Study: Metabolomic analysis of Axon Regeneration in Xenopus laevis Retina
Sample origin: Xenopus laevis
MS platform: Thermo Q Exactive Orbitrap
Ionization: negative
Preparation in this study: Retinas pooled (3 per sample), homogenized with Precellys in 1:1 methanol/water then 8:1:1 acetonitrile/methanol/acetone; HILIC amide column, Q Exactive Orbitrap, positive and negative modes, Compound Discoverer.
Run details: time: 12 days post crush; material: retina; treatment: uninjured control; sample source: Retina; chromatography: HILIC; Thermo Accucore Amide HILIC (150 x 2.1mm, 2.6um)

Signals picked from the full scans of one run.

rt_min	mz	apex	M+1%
1.83	179.840	5.6e3	-
1.83	156.996	5.6e3	-
1.83	211.830	5.5e3	-
1.83	423.223	5.5e3	-
1.83	130.957	5.1e3	-
1.83	213.937	4.9e3	-
1.83	238.858	4.8e3	-
1.83	183.848	4.7e3	-
1.83	172.940	4.6e3	-
1.83	209.919	3.8e3	-
1.84	789.409	5.0e3	-
1.86	248.960	7.4e4	-
1.86	123.901	6.6e4	-
1.86	196.811	6.4e4	-
1.86	128.959	5.8e4	-
1.86	178.880	5.4e4	-
1.86	180.899	5.4e4	-
1.86	186.103	4.8e4	-
1.86	146.938	4.2e4	-
1.86	159.878	4.1e4	-
1.86	142.896	3.9e4	-
1.86	197.889	3.8e4	-
1.86	316.948	3.5e4	-
1.86	144.991	3.5e4	-
1.86	224.803	3.2e4	-
1.86	194.988	2.7e4	-
1.86	172.867	2.5e4	-
1.86	298.943	2.5e4	-
1.86	105.959	2.4e4	-
1.86	161.875	2.3e4	-
1.86	325.184	2.3e4	21
1.86	143.864	2.1e4	-
1.86	264.935	1.9e4	-
1.86	384.936	1.9e4	-
1.86	231.931	1.8e4	-
1.86	132.869	1.6e4	-
1.86	248.802	1.6e4	-
1.86	197.963	1.5e4	-
1.86	195.816	1.5e4	-
1.86	199.886	1.5e4	-
1.86	111.019	1.3e4	-
1.86	206.921	1.1e4	-
1.86	136.909	1.1e4	-
1.86	132.864	1.1e4	-
1.86	238.932	1.0e4	-
1.86	126.880	1.0e4	-
1.86	186.864	9.9e3	-
1.86	145.941	9.6e3	-
1.86	378.150	8.8e3	-
1.86	169.833	7.8e3	-
1.86	257.768	6.7e3	-
1.86	362.102	6.5e3	-
1.86	306.919	6.5e3	-
1.86	171.870	6.2e3	-
1.86	169.873	5.8e3	-
1.86	197.778	5.3e3	-
1.86	87.714	5.1e3	-
1.86	257.919	4.8e3	-
1.86	148.952	4.7e3	-
1.86	156.873	4.6e3	-
1.86	116.927	4.5e3	-
1.86	227.894	4.2e3	-
1.86	148.906	3.9e3	-
1.90	229.791	1.0e4	-
1.90	161.884	5.4e3	-
1.90	87.711	3.7e3	-
1.91	224.762	4.0e4	-
1.91	331.655	1.9e4	-
1.91	329.657	1.8e4	-
1.91	167.836	9.0e3	-
1.93	118.013	1.4e4	-
1.93	195.806	1.3e4	-
1.93	172.083	1.2e4	-
1.93	132.864	7.6e3	-
1.93	179.862	6.6e3	-
1.93	87.715	4.1e3	-
1.95	227.793	5.6e4	-
1.95	244.807	4.3e4	-
1.95	246.805	4.0e4	-
1.95	142.896	3.1e4	-
1.95	178.977	2.3e4	-
1.95	173.084	2.3e4	-
1.95	312.731	1.6e4	-
1.95	314.729	1.3e4	-
1.95	310.733	1.1e4	-
1.95	182.810	1.0e4	-
1.95	114.989	8.4e3	-
1.95	158.870	7.5e3	-
1.95	316.727	4.9e3	-
1.95	162.840	4.8e3	-
1.95	160.867	4.2e3	-
1.95	132.870	3.8e3	-
1.97	181.860	3.7e3	-
1.98	178.880	3.9e4	-
1.98	144.991	3.1e4	-
1.98	172.083	1.4e4	-
1.98	156.056	8.7e3	-
2.00	201.821	2.1e4	-
2.00	146.907	8.0e3	-
2.00	203.819	7.0e3	-
2.00	87.714	3.6e3	-
2.05	182.810	5.1e4	-
2.09	137.008	7.7e4	-
2.09	191.854	7.6e4	-
2.09	129.975	7.5e4	-
2.09	180.899	7.2e4	-
2.09	226.761	6.4e4	-
2.09	198.808	6.4e4	11
2.09	164.004	6.3e4	-
2.09	200.119	6.3e4	-
2.09	186.001	6.2e4	-
2.09	208.786	5.9e4	-
2.09	248.960	5.8e4	-
2.09	126.921	5.6e4	-
2.09	107.993	5.5e4	-
2.09	128.959	5.5e4	-
2.09	142.896	5.4e4	-
2.09	170.870	5.3e4	-
2.09	257.819	5.2e4	-
2.09	255.822	5.0e4	-
2.09	189.931	5.0e4	-
2.09	185.865	4.9e4	-
2.09	124.923	4.7e4	-
2.09	283.710	4.5e4	-
2.09	146.938	4.5e4	-
2.09	135.970	4.5e4	-
2.09	191.000	4.2e4	-
2.09	146.965	4.0e4	-
2.09	158.846	3.8e4	-
2.09	173.084	3.8e4	-
2.09	203.819	3.8e4	-
2.09	235.805	3.5e4	-
2.09	172.867	3.4e4	-
2.09	138.005	3.4e4	-
2.09	237.765	2.8e4	-
2.09	277.131	2.7e4	-
2.09	105.959	2.6e4	-
2.09	207.918	2.6e4	-
2.09	422.230	2.5e4	-
2.09	80.915	2.4e4	-
2.09	316.948	2.4e4	-
2.09	78.918	2.4e4	-
2.09	179.902	2.3e4	-
2.09	231.931	2.3e4	-
2.09	249.099	2.3e4	-
2.09	197.889	2.2e4	-
2.09	141.867	2.2e4	-
2.09	325.184	1.9e4	-
2.09	258.916	1.9e4	-
2.09	144.893	1.9e4	-
2.09	260.827	1.9e4	-
2.09	182.896	1.8e4	-
2.09	166.832	1.8e4	-
2.09	119.946	1.8e4	-
2.09	98.906	1.8e4	-
2.09	258.829	1.8e4	-
2.09	594.322	1.6e4	35
2.09	192.928	1.5e4	-
2.09	126.880	1.4e4	-
2.09	311.169	1.3e4	-
2.09	268.777	1.3e4	-
2.09	270.751	1.3e4	-
2.09	351.911	1.3e4	-
2.09	186.897	1.3e4	-
2.09	264.764	1.3e4	-
2.09	247.749	1.3e4	-
2.09	262.767	1.2e4	-
2.09	225.897	1.2e4	-
2.09	102.956	1.2e4	-
2.09	152.925	1.2e4	-
2.09	349.913	1.1e4	-
2.09	251.787	1.0e4	-
2.09	215.868	1.0e4	-
2.09	188.933	9.8e3	-
2.09	211.065	9.6e3	-
2.09	145.941	9.3e3	-
2.09	301.769	9.1e3	-
2.09	158.978	9.1e3	-
2.09	108.934	9.0e3	-
2.09	266.779	8.9e3	-
2.09	210.884	8.9e3	-
2.09	169.873	8.8e3	-
2.09	253.017	8.6e3	-
2.09	309.958	8.3e3	-
2.09	210.783	8.3e3	-
2.09	203.844	7.9e3	-
2.09	248.887	7.8e3	-
2.09	249.789	7.4e3	-
2.09	277.758	7.3e3	-
2.09	353.908	7.2e3	-
2.09	195.816	6.8e3	-
2.09	248.741	6.8e3	-
2.09	275.824	6.7e3	-
2.09	270.775	6.4e3	-
2.09	356.681	6.3e3	-
2.09	252.737	6.3e3	-
2.09	202.796	6.2e3	-
2.09	382.163	5.3e3	-
2.09	228.051	5.2e3	-
2.09	266.762	5.2e3	-
